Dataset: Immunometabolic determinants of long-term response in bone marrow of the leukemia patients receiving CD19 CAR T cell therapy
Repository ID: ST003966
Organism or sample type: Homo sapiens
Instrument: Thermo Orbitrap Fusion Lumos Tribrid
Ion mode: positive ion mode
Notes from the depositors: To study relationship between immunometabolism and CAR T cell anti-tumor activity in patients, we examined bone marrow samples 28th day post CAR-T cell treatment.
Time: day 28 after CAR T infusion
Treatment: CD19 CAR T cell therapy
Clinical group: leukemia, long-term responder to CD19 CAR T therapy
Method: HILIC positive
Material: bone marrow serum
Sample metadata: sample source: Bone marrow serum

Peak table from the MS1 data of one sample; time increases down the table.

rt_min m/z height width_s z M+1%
3.56 107.086 1.7e5 42 - -
3.56 373.274 1.6e5 3 - -
3.58 290.269 2.1e5 37 - -
3.58 210.009 2.0e5 37 - -
3.58 287.110 1.7e5 37 - -
3.58 479.296 1.6e5 12 - -
3.59 229.004 9.5e5 43 - -
3.59 111.055 7.6e5 19 - -
3.59 178.291 5.5e5 4 - -
3.59 264.143 4.0e5 39 - -
3.59 211.993 2.3e5 17 - -
3.59 742.536 2.2e5 12 - -
3.59 299.139 1.6e5 21 - -
3.60 578.254 4.0e5 29 - -
3.60 191.143 2.0e5 39 - -
3.60 506.360 1.8e5 38 - -
3.61 289.257 2.9e5 31 - -
3.61 368.279 2.5e5 27 - -
3.61 227.184 2.1e5 33 - -
3.61 394.295 1.6e5 22 - -
3.62 490.280 5.4e5 49 1 35
3.62 253.021 4.9e5 39 - -
3.62 280.154 3.4e5 44 - -
3.62 664.457 2.3e5 11 - -
3.62 469.312 1.8e5 23 - -
3.62 363.180 1.7e5 28 - -
3.62 96.044 1.6e5 16 - -
3.63 205.134 2.4e5 55 - -
3.63 109.065 2.1e5 36 - -
3.63 142.123 1.7e5 45 - -
3.64 210.993 1.9e6 47 - -
3.64 267.084 1.9e5 41 - -
3.64 150.099 1.7e5 47 - -
3.64 506.274 1.6e5 34 - -
3.65 606.285 2.3e5 19 - -
3.66 508.376 2.6e5 49 - -
3.67 86.060 1.0e6 9 - -
3.67 153.058 6.4e5 14 - -
3.67 663.453 4.5e5 51 - -
3.67 136.062 2.6e5 21 - -
3.67 109.076 2.6e5 38 - -
3.67 168.982 2.1e5 18 - -
3.67 496.419 1.6e5 14 - -
3.68 99.055 4.5e5 43 - -
3.68 264.176 3.6e5 41 - -
3.68 177.091 2.5e5 41 - -
3.69 264.173 2.4e5 11 - -
3.69 173.132 1.8e5 42 - -
3.70 300.134 1.6e5 3 - -
3.71 194.118 9.1e5 55 - -
3.71 496.382 3.0e5 28 - -
3.71 338.158 3.0e5 38 - -
3.71 139.050 2.7e5 28 - -
3.71 716.522 2.6e5 17 - -
3.71 267.142 2.5e5 17 - -
3.71 718.536 2.2e5 11 - -
3.71 496.374 1.9e5 12 - -
3.71 276.196 1.8e5 34 - -
3.72 246.206 2.9e5 14 - -
3.73 153.058 7.0e5 6 - -
3.73 166.061 2.1e5 15 - -
3.73 272.150 1.7e5 19 - -
3.73 80.049 5.6e5 21 - -
3.73 88.076 5.2e5 37 - -
3.74 151.050 4.8e5 11 - -
3.74 249.160 3.1e5 27 - -
3.74 371.299 2.2e5 45 - -
3.74 461.207 2.0e5 26 - -
3.74 301.090 2.0e5 37 - -
3.74 123.055 1.6e5 20 - -
3.75 107.060 9.5e5 21 - -
3.75 167.045 3.2e5 10 - -
3.75 152.047 2.0e5 27 - -
3.75 158.118 1.9e5 25 - -
3.75 527.380 1.9e5 17 - -
3.75 537.191 1.8e5 38 - -
3.76 178.288 6.8e5 2 - -
3.76 175.048 5.5e5 13 - -
3.76 92.037 3.1e5 31 - -
3.76 163.050 2.3e5 36 - -
3.76 115.123 1.7e5 29 - -
3.76 221.137 1.6e5 12 - -
3.77 154.063 8.4e5 15 - -
3.77 234.149 1.7e5 41 - -
3.78 266.166 7.3e5 45 - -
3.78 108.044 6.0e5 17 - -
3.78 262.144 5.0e5 41 - -
3.79 153.060 8.1e5 5 - -
3.79 108.056 7.1e5 18 - -
3.79 258.117 1.7e5 14 - -
3.80 153.059 7.5e5 11 - -
3.80 153.053 2.0e5 6 - -
3.80 503.296 1.9e5 49 - -
3.80 192.175 1.9e5 43 - -
3.80 224.176 1.7e5 43 - -
3.81 178.288 8.2e5 3 - -
3.81 119.060 3.2e5 15 - -
3.81 496.297 2.8e5 31 - -
3.81 330.264 2.2e5 47 - -
3.81 446.181 2.0e5 46 - -
3.81 212.165 1.7e5 21 - -
3.82 186.994 2.0e5 6 - -
3.82 268.998 1.7e5 4 - -
3.83 115.063 6.5e5 4 - -
3.83 101.071 2.7e5 3 - -
3.84 155.073 2.8e5 16 - -
3.84 128.082 2.5e5 16 - -
3.84 318.170 2.4e5 18 - -
3.84 169.061 1.9e5 27 - -
3.84 210.160 1.8e5 20 - -
3.84 197.128 1.7e5 38 - -
3.85 257.113 9.9e5 19 - -
3.85 579.257 1.8e5 29 - -
3.86 114.091 9.6e5 4 - -
3.86 114.060 6.0e5 8 - -
3.86 180.102 1.8e5 9 - -
3.86 118.123 1.8e5 42 - -
3.86 550.387 1.6e5 43 - -
3.87 468.389 1.7e5 10 - -
3.88 84.081 1.8e5 17 - -
3.89 178.287 6.1e5 6 - -
3.90 178.290 8.2e5 5 - -
3.92 86.060 1.2e6 15 - -
3.93 111.055 1.3e6 20 - -
3.94 499.385 3.2e5 26 - -
3.94 104.992 2.9e5 4 - -
3.95 213.113 2.3e5 31 - -
3.95 483.327 2.0e5 15 - -
3.96 371.299 1.7e5 10 - -
3.96 452.394 1.6e5 5 - -
3.97 86.060 1.2e6 6 - -
3.97 300.202 1.6e5 15 - -
3.98 178.289 1.1e6 3 - -
3.98 283.026 4.8e5 25 - -
3.98 217.015 2.7e5 26 - -
3.98 150.112 1.7e5 6 - -
3.98 267.084 1.7e5 7 - -
3.99 213.991 4.3e5 26 - -
4.00 235.973 3.3e5 22 - -
4.00 181.053 3.3e5 23 - -
4.00 407.193 1.8e5 11 - -
4.01 124.087 1.6e6 7 - -
4.03 113.899 4.0e5 8 - -
4.03 227.138 2.6e5 9 - -
4.03 268.998 2.4e5 9 - -
4.03 246.206 1.7e5 7 - -
4.04 610.402 3.8e5 21 - -
4.04 396.084 1.6e5 11 - -
4.06 291.045 3.8e5 19 - -
4.06 114.050 2.8e5 7 - -
4.07 178.288 1.1e6 2 - -
4.07 229.131 2.7e5 17 - -
4.07 224.176 1.7e5 6 - -
4.10 228.122 8.8e5 20 - -
4.10 114.055 5.4e5 10 - -
4.11 637.430 5.5e5 21 - -
4.11 130.061 2.0e5 6 - -
4.11 115.073 1.9e5 11 - -
4.12 114.037 1.8e5 4 - -
4.13 289.047 7.5e5 22 - -
4.13 372.311 2.7e5 3 - -
4.13 213.113 2.1e5 7 - -
4.13 350.158 1.8e5 4 - -
4.13 527.379 1.6e5 5 - -
4.14 609.398 9.4e5 22 - -
4.14 115.072 6.9e5 19 - -
4.15 86.071 4.8e5 17 - -
4.15 249.107 3.6e5 18 - -
4.16 116.070 1.4e6 22 - -
4.16 635.414 3.1e5 22 - -
4.16 482.405 2.3e5 4 - -
4.16 638.434 2.1e5 15 - -
4.16 704.578 2.0e5 4 - -
4.16 395.207 1.8e5 5 - -
4.17 124.087 1.5e6 9 - -
4.17 114.074 1.4e6 19 - -
4.17 114.079 5.1e5 15 - -
4.17 327.050 4.8e5 17 - -
4.17 191.154 2.2e5 19 - -
4.18 172.119 2.6e5 10 - -
4.19 112.769 2.5e5 21 - -
4.20 102.128 1.7e6 8 - -
4.21 115.386 2.9e5 22 - -
4.22 83.060 1.7e6 5 - -
4.22 178.288 1.2e6 4 - -
4.22 318.170 1.8e5 13 - -
4.23 268.998 3.7e5 9 - -
4.23 313.118 1.6e5 5 - -
4.24 114.054 4.6e5 5 - -
4.24 115.074 2.1e5 24 - -
4.25 709.324 2.6e5 6 - -
4.25 633.398 2.3e5 24 - -
4.25 461.207 1.8e5 42 - -
4.26 108.056 9.2e5 26 - -
4.26 572.370 1.6e5 4 - -
4.27 138.043 1.5e6 8 - -
4.28 124.087 1.6e6 3 - -
4.28 178.289 1.0e6 3 - -
4.29 81.045 8.5e5 74 - -
4.30 108.056 1.4e6 3 - -
4.30 154.061 4.9e5 9 - -
4.30 102.091 4.0e5 18 - -
4.30 334.165 2.0e5 20 - -
4.31 137.040 9.0e5 5 - -
4.31 97.040 6.2e5 12 - -
4.32 137.052 1.7e6 11 - -
4.32 128.107 4.3e5 34 - -
4.32 101.107 3.9e5 32 - -
4.32 137.056 3.8e5 9 - -
4.32 264.175 3.0e5 3 - -
4.33 129.066 1.1e6 12 - -
4.33 286.104 4.4e5 11 - -
4.33 142.086 4.1e5 14 - -
4.33 268.104 3.7e5 10 - -
4.33 94.040 1.8e5 10 - -
4.33 315.134 1.6e5 6 - -
4.34 701.559 3.5e5 27 - -
4.34 251.185 2.5e5 39 - -
4.34 160.031 1.8e5 9 - -
4.34 295.067 1.7e5 5 - -
4.35 306.005 1.9e6 11 1 20
4.35 338.158 3.3e5 25 - -
4.35 704.578 2.7e5 25 - -
4.35 782.569 2.3e5 15 - -
4.35 175.002 2.3e5 11 - -
4.35 786.600 1.8e5 16 - -
4.35 424.364 1.8e5 8 - -
4.35 506.274 1.7e5 10 - -
4.35 109.101 1.7e5 6 - -
4.35 380.229 1.7e5 9 - -
4.36 110.035 5.4e5 9 - -
4.36 526.432 1.6e5 6 - -
4.37 178.288 8.7e5 3 - -
4.37 274.088 2.6e5 8 - -
4.37 408.368 1.7e5 5 - -
4.38 139.053 1.8e5 11 - -
4.38 180.102 1.7e5 20 - -
4.39 703.574 5.1e5 31 - -
4.39 137.057 3.9e5 4 - -
4.39 258.109 3.7e5 17 - -
4.39 119.035 3.5e5 13 - -
4.39 137.036 3.1e5 3 - -
4.39 548.370 2.0e5 10 - -
4.40 116.107 6.2e5 7 - -
4.40 280.137 5.0e5 32 - -
4.41 129.066 1.6e6 12 1 8
4.41 125.071 1.2e6 16 - -
4.41 97.040 9.1e5 5 - -
4.41 338.342 1.7e5 10 - -
4.42 177.091 2.3e5 35 - -
4.42 135.044 2.3e5 27 - -
4.42 198.062 1.9e5 13 - -
4.42 276.196 1.8e5 32 - -
4.42 550.387 1.7e5 15 - -
4.42 84.044 1.6e5 12 - -
4.43 114.091 8.3e5 3 - -
4.43 99.055 4.2e5 41 - -
4.43 270.103 3.9e5 21 - -
4.43 267.142 2.1e5 26 - -
4.43 219.096 1.8e5 11 - -
4.44 74.060 6.8e5 13 - -
4.44 253.105 4.9e5 42 - -
4.44 207.124 2.4e5 49 - -
4.45 191.070 2.2e5 16 - -
4.47 759.573 1.6e5 13 - -
4.48 266.166 7.2e5 42 - -
4.48 113.046 4.1e5 43 - -
4.48 232.998 2.5e5 12 - -
4.49 228.196 9.9e5 44 - -
4.49 116.107 8.9e5 10 - -
4.49 210.160 2.8e5 29 - -
4.49 179.118 2.6e5 28 - -
4.49 379.175 1.7e5 16 - -
4.50 114.091 8.9e5 37 - -
4.50 122.071 7.4e5 23 - -
4.50 149.071 2.1e5 17 - -
4.50 150.099 1.9e5 10 - -
4.50 152.071 1.6e5 33 - -
4.50 266.139 1.2e6 46 - -
4.50 191.082 2.2e5 10 - -
4.50 394.295 1.9e5 24 - -
4.50 191.143 1.8e5 17 - -
4.50 428.171 1.6e5 5 - -
4.51 288.254 1.5e6 45 - -
4.51 125.071 1.4e6 5 - -
4.51 173.071 6.9e5 36 - -
4.51 578.254 5.0e5 43 1 45
4.51 352.321 4.2e5 40 - -
4.51 350.158 3.5e5 39 - -
4.51 248.128 3.1e5 32 - -
4.51 280.154 3.1e5 23 - -
4.51 416.264 3.0e5 36 - -
4.51 664.457 2.4e5 42 - -
4.51 572.371 2.2e5 6 - -
4.51 242.212 1.9e5 36 - -
4.51 496.419 1.9e5 21 - -
4.51 784.584 1.6e5 9 - -
4.52 173.133 2.3e5 36 - -
4.52 310.201 1.9e5 27 - -
4.52 198.149 1.7e5 43 - -
4.53 162.066 1.0e6 45 - -
4.53 258.206 2.9e5 60 - -
4.53 109.101 2.5e5 41 - -
4.53 267.084 2.2e5 28 - -
4.53 250.025 2.1e5 38 - -
4.53 337.274 2.1e5 9 - -
4.53 468.389 1.9e5 39 - -
4.53 210.009 1.8e5 31 - -
4.53 250.144 1.8e5 25 - -
4.53 396.311 1.7e5 20 - -
4.54 97.076 8.9e5 11 - -
4.54 296.132 2.1e5 19 - -
4.54 287.110 2.0e5 22 - -
4.54 373.314 1.6e5 10 - -
4.55 112.051 9.0e5 21 - -
4.55 178.290 8.6e5 4 - -
4.55 264.143 3.8e5 21 - -
4.55 277.155 2.9e5 17 - -
4.56 74.060 1.0e6 6 - -
4.56 395.206 2.3e5 33 - -
4.56 104.992 2.0e5 6 - -
4.56 675.543 1.9e5 16 - -
4.57 97.040 1.3e6 6 - -
4.57 229.004 9.1e5 35 - -
4.57 372.311 4.9e5 30 - -
4.57 228.020 4.7e5 34 - -
4.57 170.118 2.5e5 42 - -
4.57 606.285 2.4e5 38 - -
4.57 172.133 2.0e5 45 - -
4.57 80.049 1.9e5 31 - -
4.57 132.987 1.9e5 20 - -
4.57 367.238 1.6e5 10 - -
4.58 371.299 4.9e5 29 - -
4.58 97.065 2.8e5 24 - -
4.58 264.146 2.8e5 20 - -
4.60 102.128 1.2e6 5 - -
4.60 268.998 2.4e5 6 - -
4.60 200.997 2.0e5 52 - -
4.61 226.180 1.1e6 41 - -
4.61 244.191 6.6e5 39 - -
4.61 163.050 4.0e5 48 - -
4.61 121.065 3.8e5 34 - -
4.61 166.097 3.4e5 47 - -
4.61 92.037 2.4e5 68 - -
4.61 168.983 1.7e5 24 - -
4.61 130.065 1.6e5 23 - -
4.62 81.045 1.6e6 16 - -
4.62 74.060 1.1e6 7 - -
4.62 484.254 5.1e5 49 - -
4.62 106.040 3.5e5 35 - -
4.62 300.202 2.7e5 50 - -
4.62 212.165 2.2e5 21 - -
4.62 109.065 1.8e5 4 - -
4.63 97.040 1.3e6 4 - -
4.63 285.095 1.0e6 29 - -
4.63 209.154 3.8e5 49 - -
4.63 222.113 3.7e5 39 - -
4.63 253.021 3.6e5 20 - -
4.63 118.032 2.3e5 12 - -
4.63 537.191 1.7e5 23 - -
4.64 533.255 7.7e5 50 - -
4.64 319.284 2.6e5 45 - -
4.64 272.150 1.8e5 32 - -
4.64 211.993 1.8e5 25 - -
4.64 150.055 1.7e5 31 - -
4.64 227.184 1.7e5 29 - -
4.64 338.342 1.6e5 8 - -
4.65 144.982 1.2e6 53 - -
4.65 322.295 3.0e5 57 - -
4.65 482.405 2.2e5 38 - -
4.65 575.256 2.1e5 41 - -
4.65 222.149 2.0e5 29 - -
4.65 140.107 1.9e5 6 - -
4.65 88.051 1.9e5 35 - -
4.65 301.090 1.9e5 35 - -
4.65 271.014 1.8e5 25 - -
4.66 526.377 1.7e6 58 - -
4.66 102.128 1.5e6 7 1 10
4.66 81.045 1.4e6 2 - -
4.66 312.115 5.2e5 48 - -
4.66 335.279 3.7e5 40 - -
4.66 148.097 3.7e5 46 - -
4.66 289.257 3.3e5 34 - -
4.66 95.086 3.0e5 30 - -
4.66 336.326 2.6e5 39 - -
4.66 363.180 2.1e5 27 - -
4.66 133.076 1.8e5 12 - -
4.66 680.480 1.7e5 19 - -
4.66 315.134 1.6e5 33 - -
4.67 137.071 5.4e5 36 - -
4.67 491.284 1.8e5 24 - -
4.67 286.098 1.7e5 18 - -
4.67 180.102 1.7e5 10 - -
4.67 111.080 1.7e5 24 - -
4.67 424.364 1.6e5 17 - -
4.68 294.134 1.3e6 49 1 17
4.68 336.311 2.5e5 35 - -
4.68 198.185 2.5e5 31 - -
4.68 292.118 2.3e5 46 - -
4.68 150.099 1.7e5 12 - -
